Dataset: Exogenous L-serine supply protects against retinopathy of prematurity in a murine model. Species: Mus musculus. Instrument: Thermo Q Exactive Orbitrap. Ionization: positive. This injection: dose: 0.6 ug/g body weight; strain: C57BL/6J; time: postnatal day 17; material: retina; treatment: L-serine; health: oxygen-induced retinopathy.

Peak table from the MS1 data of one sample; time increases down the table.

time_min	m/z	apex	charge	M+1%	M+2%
15.62	343.941	4.7e4	-	-	-
15.62	102.055	4.1e4	-	-	-
15.62	687.108	3.5e4	-	-	-
15.62	184.028	3.5e4	-	-	-
15.62	118.065	3.0e4	-	-	-
15.64	322.182	4.7e4	-	-	-
15.64	343.944	3.2e4	-	-	-
15.64	344.176	3.0e4	-	-	-
15.64	304.123	2.8e4	-	-	-
15.67	276.154	1.9e5	1	11	-
15.67	382.013	3.4e4	-	-	-
15.69	366.039	7.6e4	1	14	-
15.69	130.086	2.8e4	-	-	-
15.73	341.002	3.2e4	-	-	-
15.76	993.501	3.5e4	-	-	-
15.78	709.932	1.3e5	-	-	-
15.78	709.789	9.1e4	-	-	-
15.78	710.362	6.0e4	-	-	-
15.78	621.442	5.6e4	-	-	-
15.78	828.587	3.5e4	-	-	-
15.80	710.075	1.2e5	-	-	-
15.80	710.218	1.0e5	-	-	-
15.80	160.075	7.9e4	-	-	-
15.80	621.316	5.3e4	-	-	-
15.80	828.420	4.9e4	-	-	-
15.80	993.703	4.0e4	-	-	-
15.80	710.505	3.1e4	-	-	-
15.83	621.567	4.1e4	-	-	-
15.83	621.191	3.7e4	2	69	-
15.87	144.102	4.5e4	-	-	-
15.87	145.014	2.7e4	-	-	-
15.90	233.149	2.2e5	1	9	-
15.90	709.645	4.6e4	-	-	-
15.92	206.055	4.2e4	-	-	-
15.99	103.955	9.6e4	-	-	-
16.03	160.180	1.2e5	-	-	-
16.06	142.948	4.1e4	-	-	-
16.20	198.943	2.5e4	-	-	-
16.26	89.108	2.7e4	-	-	-
16.29	387.139	2.6e4	-	-	-
16.33	128.953	7.0e4	-	-	-
16.38	229.050	2.5e5	1	7	-
16.38	130.097	2.3e5	-	-	-
16.38	70.066	1.2e5	1	4	-
16.38	138.105	5.7e4	-	-	-
16.38	112.087	3.7e4	-	-	-
16.40	72.081	2.1e5	-	-	-
16.40	281.047	9.3e4	-	-	-
16.40	103.955	8.9e4	-	-	-
16.40	247.108	6.9e4	1	13	-
16.43	239.001	1.7e5	1	3	6
16.43	225.126	6.5e4	-	-	-
16.43	144.927	3.3e4	-	-	-
16.43	245.023	2.8e4	-	-	-
16.43	235.060	2.6e4	-	-	-
16.45	263.082	8.2e4	-	-	-
16.45	176.961	6.4e4	-	-	-
16.45	220.925	4.8e4	-	-	-
16.45	263.037	4.7e4	-	-	-
16.45	297.021	3.8e4	-	-	-
16.45	175.118	3.7e4	-	-	-
16.45	254.974	2.9e4	-	-	-
16.49	103.955	9.0e4	-	-	-
16.52	177.086	4.3e4	-	-	-
16.56	103.955	9.4e4	-	-	-
16.59	256.263	1.0e5	-	-	-
16.61	367.134	2.6e4	-	-	-
16.68	262.050	2.9e5	1	4	3
16.68	278.861	9.8e4	-	-	-
16.68	514.857	8.7e4	-	-	-
16.68	335.909	7.8e4	-	-	-
16.68	274.958	6.6e4	-	-	-
16.68	519.813	5.5e4	-	-	-
16.68	497.830	5.2e4	-	-	-
16.68	338.341	4.2e4	-	-	-
16.68	340.864	4.2e4	-	-	-
16.68	502.786	2.8e4	-	-	-
16.68	319.879	2.6e4	-	-	-
16.70	131.118	2.1e5	1	6	-
16.70	524.768	3.5e4	-	-	-
16.70	340.027	3.3e4	-	-	-
16.70	279.914	3.2e4	-	-	-
16.72	172.096	3.1e4	-	-	-
16.75	103.955	9.8e4	-	-	-
16.77	197.988	1.7e5	-	-	-
16.77	300.843	7.6e4	-	-	-
16.81	284.869	1.9e5	-	-	-
16.81	174.972	3.8e4	-	-	-
16.81	306.851	3.7e4	-	-	-
16.81	228.145	3.3e4	-	-	-
16.81	210.075	2.6e4	-	-	-
16.95	103.955	9.4e4	-	-	-
16.95	215.015	4.4e4	-	-	-
16.97	156.076	1.4e5	-	-	-
16.97	145.013	2.7e4	-	-	-
17.06	103.955	8.8e4	-	-	-
17.09	336.914	2.9e4	-	-	-
17.18	144.950	2.6e4	-	-	-
17.23	103.955	9.8e4	-	-	-
17.32	90.092	1.4e5	-	-	-
